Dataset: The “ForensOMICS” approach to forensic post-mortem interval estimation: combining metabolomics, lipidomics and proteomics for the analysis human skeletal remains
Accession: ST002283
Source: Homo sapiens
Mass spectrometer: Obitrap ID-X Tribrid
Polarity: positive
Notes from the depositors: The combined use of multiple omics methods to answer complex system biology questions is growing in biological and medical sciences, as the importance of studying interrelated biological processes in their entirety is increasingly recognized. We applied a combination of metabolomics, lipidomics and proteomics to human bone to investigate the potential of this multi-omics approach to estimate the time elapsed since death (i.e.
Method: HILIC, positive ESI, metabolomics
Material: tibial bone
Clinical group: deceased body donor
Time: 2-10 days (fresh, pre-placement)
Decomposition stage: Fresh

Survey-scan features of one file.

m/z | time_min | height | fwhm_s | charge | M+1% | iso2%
159.1123 | 8.03 | 9.5e4 | 5 | - | - | -
770.0461 | 8.03 | 9.4e4 | 5 | 2 | 55 | -
535.3988 | 8.03 | 7.0e4 | 6 | 1 | 27 | -
712.0047 | 8.03 | 7.0e4 | 5 | 2 | 51 | -
608.3836 | 8.03 | 6.6e4 | 5 | 1 | 31 | -
689.9916 | 8.03 | 6.4e4 | 6 | 2 | 64 | -
328.2321 | 8.03 | 5.8e4 | 2 | - | - | -
652.4097 | 8.03 | 5.6e4 | 5 | 1 | 31 | -
665.4175 | 8.03 | 5.4e4 | 6 | 2 | 63 | -
813.5704 | 8.03 | 5.2e4 | 6 | 2 | 89 | -
372.2590 | 8.03 | 5.1e4 | 2 | - | - | -
557.9131 | 8.03 | 4.9e4 | 6 | - | - | -
416.2849 | 8.03 | 4.8e4 | 3 | - | - | -
835.5840 | 8.03 | 4.7e4 | 5 | 2 | 95 | -
681.4923 | 8.04 | 2.2e5 | 5 | - | - | -
615.9550 | 8.04 | 1.3e5 | 5 | - | - | -
747.5316 | 8.04 | 1.3e5 | 5 | 1 | 57 | -
184.9849 | 8.04 | 9.1e4 | 5 | - | - | -
123.0548 | 8.04 | 8.7e4 | 4 | - | - | -
140.0813 | 8.05 | 1.0e5 | 4 | - | - | -
173.4610 | 8.05 | 9.7e4 | 3 | - | - | -
638.4695 | 8.05 | 6.9e4 | 5 | - | - | -
533.7166 | 8.05 | 4.8e4 | 7 | - | - | -
112.8952 | 8.06 | 3.3e5 | 3 | - | - | -
365.1569 | 8.06 | 1.5e5 | 14 | - | - | -
497.2348 | 8.06 | 1.1e5 | 15 | - | - | -
114.8924 | 8.06 | 9.8e4 | 3 | - | - | -
264.8436 | 8.06 | 8.4e4 | 2 | - | - | -
585.2872 | 8.06 | 8.1e4 | 14 | 1 | 28 | -
297.1314 | 8.06 | 7.1e4 | 2 | - | - | -
266.8411 | 8.06 | 5.7e4 | 2 | - | - | -
692.4587 | 8.06 | 4.7e4 | 14 | - | - | -
280.8176 | 8.07 | 2.8e5 | 5 | - | - | -
282.8151 | 8.07 | 1.5e5 | 5 | - | - | -
524.6701 | 8.07 | 9.3e4 | 2 | - | - | -
516.7270 | 8.07 | 6.8e4 | 2 | - | - | -
592.3568 | 8.07 | 6.6e4 | 8 | - | - | -
270.7888 | 8.07 | 5.3e4 | 2 | - | - | -
518.7248 | 8.07 | 5.0e4 | 2 | - | - | -
522.6725 | 8.07 | 4.7e4 | 2 | - | - | -
532.7012 | 8.08 | 1.9e5 | 5 | - | - | -
534.6990 | 8.08 | 1.7e5 | 5 | - | - | -
124.9221 | 8.08 | 1.1e5 | 2 | - | - | -
448.7403 | 8.08 | 7.5e4 | 9 | - | - | -
702.9238 | 8.08 | 5.8e4 | 9 | 2 | 50 | -
450.7382 | 8.09 | 7.2e4 | 8 | - | - | -
647.9311 | 8.09 | 6.5e4 | 14 | 2 | 71 | -
784.5842 | 8.09 | 6.4e4 | 8 | - | - | -
735.9833 | 8.09 | 5.9e4 | 18 | - | - | -
954.5045 | 8.09 | 4.9e4 | 5 | - | - | -
183.0524 | 8.10 | 8.1e4 | 9 | - | - | -
786.5823 | 8.10 | 5.9e4 | 8 | - | - | -
680.9105 | 8.10 | 5.6e4 | 9 | - | - | -
616.6621 | 8.11 | 5.9e4 | 6 | - | - | -
376.8065 | 8.11 | 5.6e4 | 6 | - | - | -
254.1603 | 8.12 | 3.0e5 | 5 | 1 | 11 | -
120.0803 | 8.12 | 2.9e5 | 6 | 1 | 10 | -
962.5352 | 8.12 | 2.5e5 | 5 | 1 | 45 | 99
374.8082 | 8.12 | 1.6e5 | 6 | - | - | -
546.7265 | 8.12 | 1.5e5 | 6 | - | - | -
882.5708 | 8.12 | 1.1e5 | 5 | - | - | -
714.6487 | 8.12 | 8.7e4 | 6 | - | - | -
966.5320 | 8.12 | 8.2e4 | 6 | - | - | -
462.7658 | 8.12 | 7.6e4 | 6 | 2 | 32 | -
636.3827 | 8.12 | 7.0e4 | 11 | 2 | 71 | -
294.8425 | 8.12 | 6.5e4 | 7 | - | - | -
630.6877 | 8.12 | 6.5e4 | 6 | - | - | -
921.5539 | 8.12 | 6.0e4 | 5 | - | - | -
870.5428 | 8.12 | 5.5e4 | 8 | - | - | -
481.7742 | 8.12 | 5.3e4 | 9 | - | - | -
649.6961 | 8.12 | 4.9e4 | 8 | - | - | -
313.8515 | 8.13 | 1.1e5 | 12 | - | - | -
233.0778 | 8.13 | 9.8e4 | 12 | - | - | -
798.6098 | 8.13 | 9.3e4 | 6 | - | - | -
146.1049 | 8.13 | 8.9e4 | 5 | - | - | -
658.3959 | 8.13 | 7.7e4 | 9 | 2 | 76 | -
922.5530 | 8.13 | 7.0e4 | 4 | 1 | 52 | -
757.9962 | 8.13 | 5.0e4 | 15 | - | - | -
241.9972 | 8.14 | 3.3e5 | 6 | 1 | 13 | 15
173.4607 | 8.14 | 8.7e4 | 4 | - | - | -
724.4350 | 8.14 | 7.5e4 | 11 | 2 | 67 | -
680.4085 | 8.14 | 7.0e4 | 9 | 1 | 44 | -
614.3695 | 8.14 | 6.7e4 | 9 | 2 | 63 | -
702.4215 | 8.14 | 6.7e4 | 11 | - | - | -
409.9201 | 8.14 | 6.5e4 | 6 | - | - | -
629.3126 | 8.14 | 6.0e4 | 12 | - | - | -
422.1430 | 8.14 | 5.8e4 | 5 | - | - | -
397.8131 | 8.14 | 5.7e4 | 9 | - | - | -
603.9051 | 8.14 | 5.4e4 | 13 | 2 | 72 | -
768.9619 | 8.14 | 4.9e4 | 4 | 2 | 63 | -
790.4736 | 8.14 | 4.8e4 | 10 | 2 | 86 | -
548.3311 | 8.14 | 4.6e4 | 6 | - | - | -
666.3927 | 8.14 | 4.6e4 | 9 | 1 | 51 | -
277.1039 | 8.15 | 8.9e4 | 13 | - | - | -
625.9179 | 8.15 | 5.9e4 | 13 | 2 | 70 | -
746.4479 | 8.15 | 5.9e4 | 11 | 2 | 104 | -
713.9702 | 8.15 | 5.1e4 | 14 | - | - | -
610.7168 | 8.17 | 1.1e5 | 9 | - | - | -
864.5982 | 8.17 | 6.1e4 | 8 | - | - | -
946.5609 | 8.17 | 5.9e4 | 8 | - | - | -
268.1049 | 8.17 | 5.8e4 | 4 | - | - | -
655.9287 | 8.17 | 5.5e4 | 9 | 2 | 47 | -
948.5600 | 8.17 | 4.8e4 | 7 | - | - | -
274.8724 | 8.18 | 2.3e5 | 11 | - | - | -
526.7559 | 8.18 | 2.0e5 | 9 | - | - | -
442.7952 | 8.18 | 1.3e5 | 9 | - | - | -
778.6390 | 8.18 | 1.1e5 | 8 | - | - | -
694.6780 | 8.18 | 9.4e4 | 9 | - | - | -
528.7542 | 8.18 | 8.8e4 | 9 | - | - | -
780.6374 | 8.18 | 7.8e4 | 7 | - | - | -
696.6763 | 8.18 | 6.8e4 | 6 | - | - | -
862.5996 | 8.18 | 6.8e4 | 8 | - | - | -
669.9443 | 8.18 | 6.4e4 | 13 | 2 | 79 | -
691.9573 | 8.18 | 6.3e4 | 14 | 1 | 40 | -
612.7152 | 8.18 | 5.7e4 | 8 | - | - | -
205.0965 | 8.19 | 8.5e4 | 6 | - | - | -
358.8339 | 8.19 | 7.7e4 | 9 | - | - | -
242.1492 | 8.19 | 1.8e5 | 5 | 1 | 15 | -
188.0700 | 8.19 | 1.3e5 | 5 | 1 | 14 | -
280.1049 | 8.21 | 1.9e5 | 5 | - | - | -
276.8705 | 8.21 | 5.4e4 | 8 | - | - | -
510.7819 | 8.21 | 5.4e4 | 4 | - | - | -
594.7433 | 8.21 | 4.9e4 | 3 | - | - | -
409.1828 | 8.22 | 1.4e5 | 14 | - | - | -
321.1301 | 8.22 | 1.0e5 | 14 | - | - | -
264.8436 | 8.22 | 6.0e4 | 5 | - | - | -
453.2089 | 8.22 | 1.6e5 | 14 | - | - | -
541.2605 | 8.22 | 1.2e5 | 14 | - | - | -
172.1439 | 8.22 | 1.0e5 | 5 | - | - | -
190.9113 | 8.23 | 6.1e4 | 12 | - | - | -
258.8985 | 8.24 | 5.0e4 | 6 | - | - | -
494.8099 | 8.24 | 4.6e4 | 7 | - | - | -
203.1383 | 8.25 | 1.7e5 | 5 | - | - | -
481.2394 | 8.25 | 1.2e5 | 7 | 1 | 33 | -
410.2027 | 8.25 | 9.2e4 | 5 | 1 | 21 | -
414.1977 | 8.25 | 8.6e4 | 4 | - | - | -
305.1711 | 8.25 | 6.0e4 | 4 | - | - | -
141.9580 | 8.29 | 8.8e4 | 4 | - | - | -
242.9245 | 8.29 | 4.8e4 | 13 | - | - | -
637.4662 | 8.31 | 3.3e5 | 29 | 1 | 40 | -
593.4403 | 8.31 | 3.0e5 | 13 | 2 | 54 | -
725.5186 | 8.31 | 2.7e5 | 16 | 2 | 80 | -
703.5052 | 8.31 | 2.6e5 | 42 | 2 | 88 | -
681.9940 | 8.31 | 2.0e5 | 37 | 2 | 59 | -
313.1973 | 8.31 | 1.9e5 | 4 | - | - | -
748.0330 | 8.31 | 1.7e5 | 26 | 2 | 57 | -
791.5577 | 8.31 | 1.4e5 | 21 | 1 | 44 | -
117.1382 | 8.31 | 1.4e5 | 13 | - | - | -
286.1752 | 8.31 | 1.2e5 | 5 | - | - | -
755.5288 | 8.31 | 1.2e5 | 16 | - | - | -
114.0909 | 8.31 | 1.1e5 | 4 | - | - | -
505.3884 | 8.31 | 1.1e5 | 13 | - | - | -
535.3985 | 8.31 | 1.0e5 | 35 | 1 | 24 | -
770.5475 | 8.31 | 9.2e4 | 3 | - | - | -
616.4566 | 8.31 | 8.1e4 | 14 | - | - | -
948.7162 | 8.31 | 7.2e4 | 14 | - | - | -
329.1445 | 8.31 | 6.8e4 | 6 | - | - | -
835.5837 | 8.31 | 6.5e4 | 13 | 2 | 113 | -
300.2006 | 8.31 | 6.3e4 | 42 | - | - | -
549.0607 | 8.31 | 5.9e4 | 3 | - | - | -
879.6090 | 8.31 | 5.8e4 | 3 | - | - | -
550.4174 | 8.31 | 5.7e4 | 10 | - | - | -
728.5859 | 8.31 | 5.4e4 | 4 | - | - | -
169.0966 | 8.31 | 5.0e4 | 4 | - | - | -
611.3859 | 8.31 | 4.9e4 | 7 | - | - | -
352.1971 | 8.31 | 4.8e4 | 4 | - | - | -
372.2349 | 8.31 | 4.7e4 | 3 | - | - | -
131.1174 | 8.32 | 2.1e5 | 4 | - | - | -
301.1972 | 8.32 | 8.6e4 | 5 | - | - | -
734.5193 | 8.32 | 5.9e4 | 12 | - | - | -
659.4793 | 8.33 | 2.8e5 | 29 | 1 | 40 | -
571.4271 | 8.33 | 2.1e5 | 25 | 2 | 85 | -
527.4011 | 8.33 | 1.3e5 | 21 | - | - | -
778.0438 | 8.33 | 6.8e4 | 7 | - | - | -
141.0766 | 8.33 | 6.8e4 | 4 | - | - | -
522.9996 | 8.33 | 5.9e4 | 17 | - | - | -
992.7426 | 8.33 | 5.7e4 | 15 | 1 | 66 | -
665.9188 | 8.33 | 5.4e4 | 35 | - | - | -
814.5734 | 8.33 | 5.0e4 | 13 | - | - | -
797.9969 | 8.33 | 4.6e4 | 16 | - | - | -
242.1603 | 8.34 | 1.7e5 | 4 | - | - | -
216.1335 | 8.34 | 9.5e4 | 5 | - | - | -
621.3910 | 8.34 | 6.1e4 | 12 | - | - | -
254.1602 | 8.36 | 1.6e5 | 3 | - | - | -
563.4015 | 8.39 | 6.1e4 | 7 | - | - | -
643.9055 | 8.39 | 4.9e4 | 13 | - | - | -
681.4920 | 8.40 | 3.1e5 | 29 | - | - | -
388.2537 | 8.40 | 2.7e5 | 9 | 1 | 16 | -
615.4531 | 8.40 | 2.6e5 | 30 | - | - | -
432.2792 | 8.40 | 2.6e5 | 33 | - | - | -
747.5315 | 8.40 | 2.4e5 | 9 | - | - | -
476.3053 | 8.40 | 2.3e5 | 12 | 1 | 25 | -
637.9681 | 8.40 | 2.2e5 | 13 | - | - | -
549.4143 | 8.40 | 2.1e5 | 10 | 2 | 57 | -
520.3311 | 8.40 | 2.1e5 | 24 | - | - | -
659.9811 | 8.40 | 2.0e5 | 37 | 1 | 18 | -
667.4769 | 8.40 | 1.8e5 | 9 | 2 | 71 | -
623.4505 | 8.40 | 1.7e5 | 11 | 1 | 35 | -
564.3570 | 8.40 | 1.6e5 | 34 | 1 | 25 | -
733.5160 | 8.40 | 1.5e5 | 8 | - | - | -
579.4246 | 8.40 | 1.4e5 | 12 | 2 | 56 | -
769.5442 | 8.40 | 1.4e5 | 42 | 2 | 116 | -
344.2271 | 8.40 | 1.4e5 | 40 | - | - | -
328.2319 | 8.40 | 1.4e5 | 4 | - | - | -
216.1447 | 8.40 | 1.2e5 | 9 | - | - | -
704.5084 | 8.40 | 1.2e5 | 10 | - | - | -
645.9655 | 8.40 | 1.1e5 | 20 | - | - | -
372.2587 | 8.40 | 1.1e5 | 4 | - | - | -
557.4114 | 8.40 | 1.0e5 | 14 | - | - | -
813.5703 | 8.40 | 9.9e4 | 9 | - | - | -
756.0305 | 8.40 | 9.7e4 | 3 | - | - | -
460.3107 | 8.40 | 9.2e4 | 3 | - | - | -
689.9912 | 8.40 | 9.1e4 | 4 | 2 | 46 | -
652.4094 | 8.40 | 8.9e4 | 9 | - | - | -
709.4431 | 8.40 | 7.7e4 | 14 | 2 | 53 | -
327.2003 | 8.40 | 7.7e4 | 27 | - | - | -
523.3340 | 8.40 | 7.3e4 | 2 | - | - | -
687.4301 | 8.40 | 7.2e4 | 14 | - | - | -
577.3647 | 8.40 | 7.1e4 | 4 | - | - | -
731.4563 | 8.40 | 7.1e4 | 4 | - | - | -
416.2846 | 8.40 | 6.9e4 | 9 | - | - | -
775.4825 | 8.40 | 6.7e4 | 5 | - | - | -
665.4173 | 8.40 | 6.6e4 | 13 | - | - | -
740.4618 | 8.40 | 6.2e4 | 28 | - | - | -
857.5965 | 8.40 | 6.0e4 | 8 | 2 | 107 | -
797.4954 | 8.40 | 6.0e4 | 8 | - | - | -
342.2122 | 8.40 | 5.6e4 | 9 | - | - | -
819.5079 | 8.40 | 5.5e4 | 4 | 2 | 88 | -
329.2284 | 8.40 | 5.4e4 | 3 | - | - | -
567.3603 | 8.40 | 5.4e4 | 5 | - | - | -
860.6640 | 8.40 | 5.2e4 | 18 | 1 | 60 | -
821.5677 | 8.40 | 5.2e4 | 2 | - | - | -
666.4205 | 8.40 | 5.2e4 | 2 | - | - | -
491.8745 | 8.40 | 5.1e4 | 8 | - | - | -
816.6379 | 8.40 | 4.9e4 | 30 | - | - | -
533.3394 | 8.40 | 4.8e4 | 13 | - | - | -
668.3346 | 8.40 | 4.8e4 | 5 | - | - | -
627.3075 | 8.40 | 4.7e4 | 3 | - | - | -
920.6844 | 8.40 | 4.7e4 | 4 | 1 | 47 | -
478.9737 | 8.40 | 4.6e4 | 3 | 3 | 85 | -
577.7424 | 8.40 | 4.6e4 | 20 | - | - | -
777.5420 | 8.41 | 5.9e4 | 8 | 1 | 67 | -
173.4600 | 8.42 | 7.9e4 | 8 | - | - | -
118.0818 | 8.42 | 7.8e4 | 5 | - | - | -
441.2082 | 8.42 | 3.2e5 | 5 | 1 | 23 | -
118.0881 | 8.42 | 2.0e5 | 8 | - | - | -
140.0676 | 8.42 | 1.3e5 | 5 | - | - | -
176.1387 | 8.42 | 8.2e4 | 6 | - | - | -
120.0899 | 8.42 | 6.3e4 | 5 | - | - | -
156.0415 | 8.42 | 5.0e4 | 5 | - | - | -
126.0544 | 8.43 | 2.4e5 | 21 | - | - | -
132.1013 | 8.44 | 1.2e5 | 4 | - | - | -
119.0827 | 8.44 | 6.0e4 | 4 | - | - | -
689.4897 | 8.45 | 1.3e5 | 25 | - | - | -
711.5031 | 8.45 | 1.2e5 | 8 | 2 | 81 | -
271.1754 | 8.45 | 1.1e5 | 6 | - | - | -
792.0590 | 8.45 | 1.1e5 | 29 | 1 | 14 | -
226.1541 | 8.45 | 1.1e5 | 5 | - | - | -
623.9522 | 8.45 | 1.1e5 | 11 | - | - | -
734.0178 | 8.45 | 9.9e4 | 8 | 1 | 17 | -
513.3856 | 8.45 | 9.7e4 | 2 | 2 | 42 | -
601.9394 | 8.45 | 9.5e4 | 15 | - | - | -
463.1902 | 8.45 | 9.3e4 | 5 | - | - | -
904.6898 | 8.45 | 9.1e4 | 6 | - | - | -
643.4041 | 8.45 | 8.7e4 | 11 | - | - | -
538.0096 | 8.45 | 7.0e4 | 3 | - | - | -
491.3728 | 8.45 | 6.7e4 | 3 | - | - | -
372.2349 | 8.45 | 6.6e4 | 3 | - | - | -
345.2124 | 8.45 | 6.3e4 | 3 | - | - | -
567.0255 | 8.45 | 6.0e4 | 3 | - | - | -
552.6843 | 8.45 | 5.3e4 | 6 | - | - | -
486.2658 | 8.45 | 5.1e4 | 5 | - | - | -
130.0857 | 8.45 | 5.0e4 | 5 | - | - | -
708.5097 | 8.45 | 4.9e4 | 12 | - | - | -
283.1741 | 8.46 | 1.2e5 | 43 | - | - | -
354.2127 | 8.46 | 1.1e5 | 4 | - | - | -
608.3834 | 8.46 | 1.0e5 | 21 | 1 | 35 | -
400.1818 | 8.46 | 7.4e4 | 3 | - | - | -
170.1245 | 8.46 | 5.6e4 | 5 | - | - | -
200.1134 | 8.47 | 5.2e4 | 4 | - | - | -
426.1976 | 8.50 | 5.1e4 | 8 | - | - | -
337.1858 | 8.51 | 6.0e4 | 7 | - | - | -
370.1715 | 8.51 | 5.9e4 | 4 | - | - | -
296.9508 | 8.52 | 4.8e4 | 5 | - | - | -
200.1386 | 8.53 | 1.4e5 | 4 | - | - | -
512.2451 | 8.53 | 8.0e4 | 5 | - | - | -
384.2349 | 8.53 | 4.8e4 | 4 | - | - | -
401.2611 | 8.53 | 4.8e4 | 28 | - | - | -
413.2500 | 8.54 | 4.7e4 | 4 | - | - | -
609.2971 | 8.55 | 1.1e5 | 5 | 1 | 33 | -
538.2604 | 8.56 | 1.0e5 | 6 | 1 | 22 | -
345.1436 | 8.57 | 5.5e4 | 4 | - | - | -
313.1970 | 8.59 | 4.8e4 | 5 | - | - | -
601.4376 | 8.60 | 1.4e5 | 26 | - | - | -
583.2817 | 8.60 | 1.0e5 | 4 | 1 | 24 | -
726.5217 | 8.60 | 9.7e4 | 16 | - | - | -
535.9003 | 8.60 | 5.6e4 | 4 | - | - | -
493.9832 | 8.60 | 5.1e4 | 8 | - | - | -
230.1509 | 8.60 | 5.0e4 | 10 | - | - | -
455.2712 | 8.60 | 4.6e4 | 3 | - | - | -
615.9548 | 8.61 | 2.0e5 | 5 | - | - | -
144.1014 | 8.61 | 1.5e5 | 4 | - | - | -
173.4599 | 8.61 | 1.4e5 | 5 | - | - | -
103.0385 | 8.61 | 8.1e4 | 3 | - | - | -
161.5291 | 8.61 | 7.1e4 | 5 | - | - | -
836.0841 | 8.61 | 6.5e4 | 7 | - | - | -
313.1858 | 8.61 | 6.4e4 | 8 | - | - | -
537.6743 | 8.61 | 6.0e4 | 5 | - | - | -
857.5955 | 8.61 | 5.9e4 | 3 | - | - | -
621.8930 | 8.61 | 5.6e4 | 3 | - | - | -
441.2079 | 8.61 | 5.5e4 | 5 | - | - | -
611.0515 | 8.61 | 4.9e4 | 6 | - | - | -
578.0769 | 8.61 | 4.6e4 | 3 | - | - | -
125.9857 | 8.62 | 9.2e4 | 21 | - | - | -
508.6584 | 8.62 | 4.9e4 | 5 | - | - | -
163.1088 | 8.63 | 2.3e5 | 6 | - | - | -
557.9127 | 8.63 | 7.6e4 | 5 | - | - | -
284.2057 | 8.63 | 5.6e4 | 37 | - | - | -
548.3914 | 8.63 | 5.2e4 | 7 | 3 | 75 | -
534.0507 | 8.63 | 5.1e4 | 8 | - | - | -
102.0909 | 8.63 | 4.7e4 | 6 | - | - | -
162.6952 | 8.65 | 8.6e4 | 7 | - | - | -
161.5322 | 8.65 | 8.1e4 | 5 | - | - | -
215.1383 | 8.65 | 5.7e4 | 6 | - | - | -
164.1159 | 8.66 | 2.7e5 | 6 | 1 | 9 | -
162.1020 | 8.66 | 2.2e5 | 5 | - | - | -
125.9857 | 8.66 | 1.1e5 | 16 | - | - | -
537.2646 | 8.66 | 6.2e4 | 5 | - | - | -
189.1227 | 8.66 | 5.9e4 | 4 | - | - | -
594.4430 | 8.66 | 5.2e4 | 10 | - | - | -
303.8824 | 8.66 | 5.0e4 | 7 | - | - | -
162.0872 | 8.66 | 1.3e5 | 5 | - | - | -
184.0937 | 8.66 | 1.2e5 | 6 | - | - | -
342.2123 | 8.66 | 9.3e4 | 6 | - | - | -
162.1342 | 8.66 | 7.2e4 | 6 | - | - | -
552.3496 | 8.66 | 6.0e4 | 6 | - | - | -
145.0966 | 8.68 | 2.8e5 | 41 | - | - | -
162.1043 | 8.68 | 2.1e5 | 3 | - | - | -
117.1381 | 8.68 | 1.8e5 | 18 | - | - | -
162.1402 | 8.68 | 6.4e4 | 5 | - | - | -
799.5553 | 8.68 | 5.9e4 | 3 | - | - | -
251.1843 | 8.68 | 5.9e4 | 17 | - | - | -
508.3241 | 8.68 | 5.9e4 | 20 | - | - | -
240.1796 | 8.68 | 5.5e4 | 28 | - | - | -
169.1692 | 8.68 | 5.3e4 | 16 | - | - | -
717.3163 | 8.68 | 5.1e4 | 2 | - | - | -
100.0753 | 8.68 | 7.1e4 | 4 | - | - | -
127.0861 | 8.68 | 6.2e4 | 3 | - | - | -
209.1025 | 8.68 | 5.1e4 | 3 | - | - | -
117.1018 | 8.70 | 7.5e4 | 4 | - | - | -
113.1069 | 8.71 | 1.4e5 | 6 | - | - | -
173.4620 | 8.71 | 1.3e5 | 3 | - | - | -
385.1712 | 8.71 | 1.2e5 | 4 | - | - | -
814.0717 | 8.71 | 9.7e4 | 3 | - | - | -
527.9025 | 8.71 | 9.5e4 | 9 | - | - | -
505.8897 | 8.71 | 8.7e4 | 2 | - | - | -
696.4352 | 8.71 | 7.7e4 | 39 | - | - | -
572.4303 | 8.71 | 7.4e4 | 15 | - | - | -
599.3774 | 8.71 | 7.1e4 | 2 | - | - | -
563.0664 | 8.71 | 6.8e4 | 8 | - | - | -
753.4680 | 8.71 | 6.7e4 | 8 | - | - | -
383.2281 | 8.71 | 5.3e4 | 6 | - | - | -
708.5092 | 8.71 | 5.3e4 | 8 | - | - | -
731.9584 | 8.71 | 5.1e4 | 25 | - | - | -
775.4816 | 8.71 | 4.8e4 | 8 | 2 | 90 | -
533.3387 | 8.71 | 4.7e4 | 5 | - | - | -
857.5952 | 8.71 | 4.6e4 | 15 | - | - | -
320.1705 | 8.72 | 2.0e5 | 3 | 1 | 17 | -
328.1965 | 8.72 | 6.5e4 | 4 | - | - | -
115.0861 | 8.72 | 5.8e4 | 6 | - | - | -
184.9848 | 8.75 | 2.0e5 | 2 | - | - | -
306.8918 | 8.75 | 1.7e5 | 2 | - | - | -
139.9873 | 8.75 | 1.3e5 | 2 | - | - | -
143.9584 | 8.75 | 8.5e4 | 2 | - | - | -
186.9802 | 8.75 | 7.8e4 | 2 | - | - | -
140.9951 | 8.75 | 6.6e4 | 2 | - | - | -
538.2604 | 8.75 | 6.5e4 | 5 | - | - | -
308.8872 | 8.75 | 6.4e4 | 2 | - | - | -
470.8108 | 8.75 | 5.2e4 | 3 | - | - | -
141.9827 | 8.75 | 5.1e4 | 2 | - | - | -
139.1224 | 8.76 | 7.4e4 | 19 | - | - | -
356.2282 | 8.76 | 6.0e4 | 8 | - | - | -
501.3019 | 8.76 | 4.8e4 | 3 | - | - | -
425.2499 | 8.77 | 6.5e4 | 6 | - | - | -
339.2019 | 8.78 | 1.0e5 | 9 | 1 | 35 | -
422.1640 | 8.78 | 5.3e4 | 6 | - | - | -
257.1599 | 8.79 | 1.0e5 | 5 | - | - | -
175.1183 | 8.79 | 8.2e4 | 4 | - | - | -
645.4635 | 8.80 | 1.2e5 | 13 | - | - | -
400.1819 | 8.80 | 9.1e4 | 5 | 1 | 21 | -
447.2319 | 8.81 | 7.6e4 | 6 | - | - | -
313.1972 | 8.81 | 6.9e4 | 4 | - | - | -
709.9446 | 8.81 | 5.5e4 | 3 | - | - | -
242.1490 | 8.84 | 1.0e5 | 5 | - | - | -
126.0544 | 8.85 | 2.5e5 | 10 | - | - | -
117.1381 | 8.85 | 1.8e5 | 10 | - | - | -
144.1013 | 8.85 | 4.6e4 | 6 | - | - | -
288.9209 | 8.86 | 1.4e5 | 7 | - | - | -
228.1446 | 8.86 | 9.4e4 | 5 | - | - | -
196.1801 | 8.86 | 9.3e4 | 4 | - | - | -
